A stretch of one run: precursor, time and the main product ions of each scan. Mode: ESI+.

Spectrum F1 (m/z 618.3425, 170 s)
mzs <- c(88.114, 531.273, 119.087, 88.077)
intensities <- c(100, 13, 3, 3)

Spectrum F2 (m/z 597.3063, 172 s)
mzs <- c(597.309, 455.135, 59.063, 562.492, 537.283, 579.504, 317.271, 281.247, 561.479, 544.481, 299.264, 580.505, 580.482, 562.197, 263.245, 149.137, 403.213, 135.068, 562.149, 579.448, 551.148, 111.116)
intensities <- c(100, 9, 9, 9, 7, 7, 4, 4, 3, 2, 2, 1, 1, 1, 1, 1, 1, 1, 1, 1, 1, 1)

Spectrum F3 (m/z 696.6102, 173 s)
mzs <- c(696.612, 636.459, 100.114, 581.540, 281.248, 658.440, 59.064, 309.278, 679.421, 635.442, 263.243, 317.263, 637.328, 184.072, 299.263, 356.209, 597.329, 597.509, 83.089, 636.368, 636.395, 355.208, 60.072, 317.281, 679.493)
intensities <- c(100, 15, 14, 7, 4, 2, 2, 2, 2, 1, 1, 1, 1, 1, 1, 1, 1, 1, 1, 1, 1, 1, 1, 1, 1)

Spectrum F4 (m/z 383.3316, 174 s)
mzs <- c(383.331, 323.226, 322.993, 81.073, 256.968, 88.117, 300.165, 295.215, 133.066, 95.094, 325.282, 301.204, 296.165, 247.244, 216.942, 172.984, 154.085, 151.145, 145.104)
intensities <- c(100, 11, 4, 3, 2, 2, 1, 1, 1, 1, 1, 1, 1, 1, 1, 1, 1, 1, 1)

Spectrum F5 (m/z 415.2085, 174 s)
mzs <- c(355.065, 119.085, 355.121, 88.114, 267.001, 256.963, 89.115, 232.953, 135.081, 196.920, 190.909, 326.965, 295.187, 266.993, 102.132, 354.893)
intensities <- c(100, 51, 40, 33, 27, 18, 17, 11, 8, 8, 8, 7, 6, 6, 6, 3)

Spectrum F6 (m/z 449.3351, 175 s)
mzs <- c(59.062, 449.329, 59.073, 431.343)
intensities <- c(100, 67, 27, 18)

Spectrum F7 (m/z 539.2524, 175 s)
mzs <- c(539.258, 159.081, 483.191, 175.016, 373.095, 231.078, 131.084, 107.052, 253.125, 357.071, 372.100, 283.049, 355.068, 356.075, 522.404, 504.394, 121.065, 117.072, 223.067, 145.066, 141.068, 253.111, 373.116, 371.100, 343.015, 147.081, 522.439, 131.050)
intensities <- c(100, 26, 23, 12, 7, 5, 4, 4, 4, 4, 2, 2, 2, 2, 2, 2, 2, 1, 1, 1, 1, 1, 1, 1, 1, 1, 1, 1)

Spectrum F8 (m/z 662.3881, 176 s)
mzs <- c(662.392, 88.113, 132.137, 645.451, 644.412, 132.115, 59.062, 115.089, 100.113)
intensities <- c(100, 12, 8, 2, 2, 2, 1, 1, 1)

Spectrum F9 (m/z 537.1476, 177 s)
mzs <- c(371.095, 355.069, 267.001, 481.153, 403.205, 223.061, 537.151, 355.101, 207.030, 281.051, 372.942, 416.919, 415.032, 211.021, 297.085, 73.049, 282.040, 274.993, 211.011, 184.075, 181.005)
intensities <- c(100, 71, 32, 24, 22, 13, 11, 11, 11, 10, 8, 5, 5, 5, 4, 4, 3, 3, 2, 2, 2)

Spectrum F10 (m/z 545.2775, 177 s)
mzs <- c(435.171, 545.277, 229.002, 183.040, 379.106, 165.030, 144.943)
intensities <- c(100, 50, 39, 20, 9, 6, 2)

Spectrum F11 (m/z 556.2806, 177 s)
mzs <- c(373.100, 357.069, 371.101, 355.069, 372.102, 223.063, 539.254, 356.070, 268.996, 283.049, 225.061, 539.146, 266.999, 281.050, 207.033, 224.063, 521.137, 282.053, 268.000, 209.030, 299.078, 343.016, 447.117, 297.081, 159.081, 208.032, 73.048, 483.197)
intensities <- c(100, 77, 39, 26, 22, 20, 19, 18, 16, 16, 15, 14, 13, 12, 8, 7, 7, 7, 7, 6, 6, 4, 4, 3, 3, 3, 3, 2)

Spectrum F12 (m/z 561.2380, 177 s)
mzs <- c(561.239, 440.978, 543.482, 544.149)
intensities <- c(100, 6, 3, 2)

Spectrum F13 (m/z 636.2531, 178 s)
mzs <- c(636.254, 525.017, 100.113, 462.997, 541.048, 446.978, 384.957, 601.088, 554.244, 371.106, 541.006, 83.088, 541.027, 576.094, 355.217, 576.354, 356.218, 55.056, 386.940, 88.112, 184.074, 601.056, 337.205, 357.084, 197.077)
intensities <- c(100, 31, 30, 14, 14, 8, 5, 4, 2, 2, 2, 2, 2, 2, 2, 1, 1, 1, 1, 1, 1, 1, 1, 1, 1)

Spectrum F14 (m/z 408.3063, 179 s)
mzs <- c(408.309, 250.177, 149.023, 221.176, 391.285, 266.171, 362.303, 406.291, 279.161, 81.019, 220.169, 192.135, 167.034, 206.153, 248.159, 178.120, 391.346, 249.179, 150.090, 195.116, 94.027, 121.028, 164.104, 406.268, 321.194, 296.900, 261.154, 243.947)
intensities <- c(100, 83, 64, 55, 34, 28, 21, 13, 13, 13, 12, 11, 10, 7, 6, 5, 5, 5, 4, 4, 4, 3, 3, 3, 2, 2, 2, 2)

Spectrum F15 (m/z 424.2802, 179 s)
mzs <- c(424.285, 239.149, 407.332, 237.147, 266.150, 133.084, 89.064, 422.278, 222.121, 364.027, 88.111, 195.126, 97.000, 323.225, 265.145, 102.128, 57.072, 59.064)
intensities <- c(100, 54, 43, 27, 13, 12, 11, 10, 9, 8, 8, 7, 4, 4, 3, 3, 2, 2)

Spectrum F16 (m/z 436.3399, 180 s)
mzs <- c(149.023, 401.314, 391.282, 419.356, 167.034, 401.340, 271.982, 279.150, 88.119, 121.024, 84.080, 74.097)
intensities <- c(100, 45, 44, 31, 23, 17, 16, 12, 9, 3, 2, 2)

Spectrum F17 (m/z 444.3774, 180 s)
mzs <- c(444.379, 59.063, 324.229, 323.228, 427.309, 310.212, 315.176, 409.376, 384.248, 311.282, 384.287, 102.128, 100.112, 85.100, 383.254, 88.112, 233.186)
intensities <- c(100, 31, 19, 12, 6, 5, 3, 3, 3, 3, 2, 1, 1, 1, 1, 1, 1)

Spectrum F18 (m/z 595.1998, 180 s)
mzs <- c(595.200, 59.063, 560.477, 578.485, 559.466, 475.216, 405.381, 213.169, 279.226, 542.455, 535.145)
intensities <- c(100, 26, 12, 6, 6, 3, 2, 2, 2, 2, 1)

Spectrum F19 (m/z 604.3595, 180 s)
mzs <- c(604.362, 74.098, 531.278, 587.324, 484.199, 440.210, 324.272, 323.276, 545.296, 544.143, 88.111, 546.343, 531.252, 263.115, 587.132, 587.358, 587.165)
intensities <- c(100, 17, 12, 12, 8, 5, 5, 4, 4, 4, 3, 3, 3, 3, 2, 2, 1)

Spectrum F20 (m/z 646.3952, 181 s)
mzs <- c(646.397, 102.127, 116.106, 531.281, 533.281, 584.142, 114.065, 526.215, 228.997, 413.189, 89.070, 119.081, 435.173, 355.077)
intensities <- c(100, 12, 8, 5, 5, 4, 2, 2, 2, 2, 2, 1, 1, 1)

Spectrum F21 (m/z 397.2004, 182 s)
mzs <- c(397.198, 119.085, 263.128, 337.100, 135.086, 85.037, 83.048, 111.046, 107.088, 88.112, 59.063, 100.109, 157.104)
intensities <- c(100, 46, 37, 5, 4, 3, 3, 3, 3, 2, 2, 2, 1)

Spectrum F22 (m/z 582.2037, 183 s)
mzs <- c(582.208, 177.127, 371.109, 437.184, 355.070, 223.052, 371.088)
intensities <- c(100, 14, 7, 4, 4, 3, 1)

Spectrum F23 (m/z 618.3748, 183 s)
mzs <- c(618.375, 88.113, 531.277, 397.189, 88.079, 338.238, 496.220, 161.137, 337.246, 454.174, 337.229, 600.475)
intensities <- c(100, 39, 9, 3, 3, 3, 2, 2, 1, 1, 1, 1)

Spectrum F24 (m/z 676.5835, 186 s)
mzs <- c(676.586, 616.428, 616.494, 330.248, 616.164, 618.470, 331.248, 184.078, 100.113, 329.250, 615.509, 658.432, 559.460, 616.189, 331.235, 401.241, 368.292, 529.261, 367.285, 556.315, 516.343, 499.421, 395.305, 370.311, 515.344, 640.462, 201.116, 224.019)
intensities <- c(100, 52, 21, 20, 14, 14, 13, 13, 11, 11, 8, 7, 5, 5, 4, 4, 4, 4, 4, 3, 3, 3, 3, 3, 2, 2, 2, 2)

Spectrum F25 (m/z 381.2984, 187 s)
mzs <- c(381.296, 323.228, 364.315, 364.196, 260.958, 363.318, 141.063, 207.120, 89.059, 142.092, 123.084)
intensities <- c(100, 17, 6, 2, 1, 1, 1, 1, 1, 1, 1)

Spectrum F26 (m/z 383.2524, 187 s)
mzs <- c(323.226, 383.255, 341.239)
intensities <- c(100, 45, 2)

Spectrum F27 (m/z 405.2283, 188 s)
mzs <- c(405.227, 345.219, 345.290, 345.189, 322.194, 387.329, 342.340, 321.265, 223.060, 67.056)
intensities <- c(100, 13, 7, 7, 3, 3, 3, 2, 1, 1)

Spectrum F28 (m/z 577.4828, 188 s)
mzs <- c(577.479, 559.471, 405.369, 449.366, 523.449, 541.460, 435.338, 463.374, 419.388, 279.231, 265.214, 457.169, 461.371, 475.375, 477.398, 532.277, 307.268, 517.192, 517.340, 447.364, 321.263, 417.372, 389.339, 517.303, 391.358, 277.218, 301.221, 419.411)
intensities <- c(100, 56, 11, 8, 7, 7, 5, 4, 3, 3, 3, 3, 3, 2, 2, 2, 2, 2, 2, 2, 2, 2, 2, 2, 2, 2, 1, 1)

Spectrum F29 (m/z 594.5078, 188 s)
mzs <- c(559.471, 577.480, 405.372, 541.458, 477.393, 279.232, 523.446, 364.172, 391.356, 419.392, 476.298, 363.173, 293.249, 307.260, 399.328, 459.387, 417.366, 463.375, 307.112, 339.251, 449.359)
intensities <- c(100, 67, 17, 14, 8, 7, 7, 7, 5, 5, 5, 4, 4, 3, 3, 3, 2, 2, 2, 2, 2)

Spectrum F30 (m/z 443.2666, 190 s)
mzs <- c(323.225, 383.246, 309.210, 383.285, 341.238)
intensities <- c(100, 18, 17, 6, 3)

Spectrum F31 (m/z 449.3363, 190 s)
mzs <- c(367.282, 449.339, 59.063, 389.260, 243.020, 417.160, 393.065, 315.221, 104.993, 361.097, 414.359, 414.287, 431.352, 147.024, 117.009, 350.184, 83.049, 329.234)
intensities <- c(100, 87, 43, 23, 13, 8, 5, 5, 5, 5, 4, 4, 4, 4, 3, 2, 2, 2)

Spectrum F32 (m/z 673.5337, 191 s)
mzs <- c(329.243, 673.534, 367.282, 613.496, 389.263)
intensities <- c(100, 70, 18, 10, 7)

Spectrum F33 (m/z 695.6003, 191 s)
mzs <- c(351.309, 695.603, 580.530, 350.308, 635.463)
intensities <- c(100, 31, 6, 4, 3)

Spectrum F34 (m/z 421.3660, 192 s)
mzs <- c(421.363, 169.026, 113.000, 326.041, 309.202, 383.240, 358.308, 321.141, 325.047, 314.004, 261.216, 321.118, 146.982)
intensities <- c(100, 27, 5, 4, 3, 2, 2, 2, 1, 1, 1, 1, 1)

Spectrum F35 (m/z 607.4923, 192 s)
mzs <- c(607.497, 323.226, 547.250, 341.231, 589.504, 572.471, 547.291, 529.252, 511.311, 301.082, 301.150, 262.988, 322.199, 571.346)
intensities <- c(100, 88, 12, 6, 4, 4, 4, 4, 4, 4, 3, 3, 2, 2)

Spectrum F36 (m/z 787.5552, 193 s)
mzs <- c(787.557, 443.255, 184.075, 727.536, 667.522, 309.206, 503.181, 443.309, 653.502, 367.282, 383.238, 727.462, 443.358, 401.258, 443.346)
intensities <- c(100, 94, 9, 8, 7, 5, 5, 4, 3, 3, 3, 3, 2, 2, 2)

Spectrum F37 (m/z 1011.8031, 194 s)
mzs <- c(1011.805, 667.503, 667.524, 951.734, 951.697, 727.506, 727.542, 980.925, 653.506, 621.487, 951.665, 727.480, 951.636, 940.869, 620.498, 591.358, 413.279)
intensities <- c(100, 36, 36, 20, 18, 7, 7, 6, 5, 5, 4, 4, 2, 2, 2, 2, 1)

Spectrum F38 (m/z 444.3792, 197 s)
mzs <- c(444.378, 59.064, 324.231, 384.245, 399.247, 323.232, 384.283, 315.192, 324.243, 342.256, 310.207, 88.115, 121.064)
intensities <- c(100, 48, 11, 4, 3, 3, 2, 2, 2, 2, 1, 1, 1)

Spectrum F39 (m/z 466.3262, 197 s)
mzs <- c(466.331, 431.090, 225.063, 449.098, 223.060, 406.223, 421.267, 207.036, 343.018, 209.028, 208.036, 169.027, 224.066, 335.124, 207.025, 75.103, 403.351, 88.112)
intensities <- c(100, 58, 44, 34, 31, 17, 16, 16, 15, 13, 8, 8, 8, 3, 2, 2, 2, 1)

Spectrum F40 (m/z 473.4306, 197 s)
mzs <- c(473.431, 88.113, 413.268, 88.078, 59.061)
intensities <- c(100, 84, 41, 7, 4)

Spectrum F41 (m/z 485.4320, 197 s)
mzs <- c(485.430, 100.113, 83.088, 326.290, 228.201, 298.299, 55.060, 439.366, 425.338)
intensities <- c(100, 52, 4, 3, 2, 1, 1, 1, 1)

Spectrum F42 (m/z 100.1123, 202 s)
mzs <- c(55.058, 100.114, 83.088, 53.042)
intensities <- c(100, 95, 92, 4)

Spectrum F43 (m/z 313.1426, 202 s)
mzs <- c(149.024, 91.056, 313.146, 205.090, 239.064, 205.080, 69.070)
intensities <- c(100, 56, 43, 20, 7, 6, 2)

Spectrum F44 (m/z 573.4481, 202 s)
mzs <- c(573.446, 555.435, 459.348, 423.323, 473.353, 556.458, 441.325, 459.372, 555.466, 401.348, 295.239, 265.214, 279.226, 321.244, 529.245, 513.234, 327.241, 519.434, 161.137, 556.357, 415.275)
intensities <- c(100, 16, 11, 6, 4, 4, 3, 3, 3, 2, 2, 2, 2, 1, 1, 1, 1, 1, 1, 1, 1)

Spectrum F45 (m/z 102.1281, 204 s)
mzs <- c(102.130, 60.048, 60.084, 74.098, 58.068, 57.074)
intensities <- c(100, 54, 29, 2, 2, 1)

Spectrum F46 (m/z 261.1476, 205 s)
mzs <- c(98.977, 141.038, 219.099, 201.057, 140.985, 59.060, 140.007)
intensities <- c(100, 77, 42, 41, 34, 11, 8)

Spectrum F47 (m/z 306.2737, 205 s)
mzs <- c(306.278, 88.112, 289.242, 219.174, 113.062, 69.037, 245.980, 222.079, 227.200, 141.945)
intensities <- c(100, 35, 10, 9, 7, 3, 3, 3, 1, 1)

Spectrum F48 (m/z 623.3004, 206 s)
mzs <- c(623.300, 59.063)
intensities <- c(100, 15)

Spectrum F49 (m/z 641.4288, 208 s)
mzs <- c(219.173, 606.195, 582.396, 448.388, 458.403, 581.267, 413.263, 382.138, 583.407, 579.260, 361.232, 251.192, 606.482, 458.371, 251.116, 397.287, 342.111, 309.132, 624.390, 88.115)
intensities <- c(100, 33, 17, 17, 15, 13, 7, 6, 5, 5, 5, 4, 4, 4, 4, 3, 3, 3, 3, 2)

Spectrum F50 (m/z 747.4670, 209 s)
mzs <- c(618.317, 747.469, 562.253, 506.191, 674.376, 730.440, 276.097, 177.093, 438.202, 600.304, 382.137, 178.093, 544.247, 548.306, 729.540, 456.218, 400.159, 294.107, 730.470, 400.139, 163.110, 219.174, 413.251, 248.105)
intensities <- c(100, 54, 41, 38, 35, 15, 14, 12, 11, 10, 8, 5, 5, 5, 5, 4, 4, 4, 4, 3, 3, 3, 3, 2)

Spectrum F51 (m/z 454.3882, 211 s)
mzs <- c(413.265, 401.343, 419.351, 437.360, 454.385, 279.235, 219.210, 221.226, 383.335, 233.229, 301.141, 88.113, 437.267, 261.213, 175.146, 277.215, 163.147, 121.100, 137.137, 235.246, 167.135, 81.071, 211.128, 171.099, 135.118, 283.179, 100.113, 107.089)
intensities <- c(100, 63, 58, 56, 43, 13, 12, 11, 9, 9, 7, 6, 5, 4, 4, 4, 4, 4, 4, 4, 3, 3, 3, 3, 3, 3, 3, 2)

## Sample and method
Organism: Rattus norvegicus
Material: plasma
Method: RP LC-QTOF
Study: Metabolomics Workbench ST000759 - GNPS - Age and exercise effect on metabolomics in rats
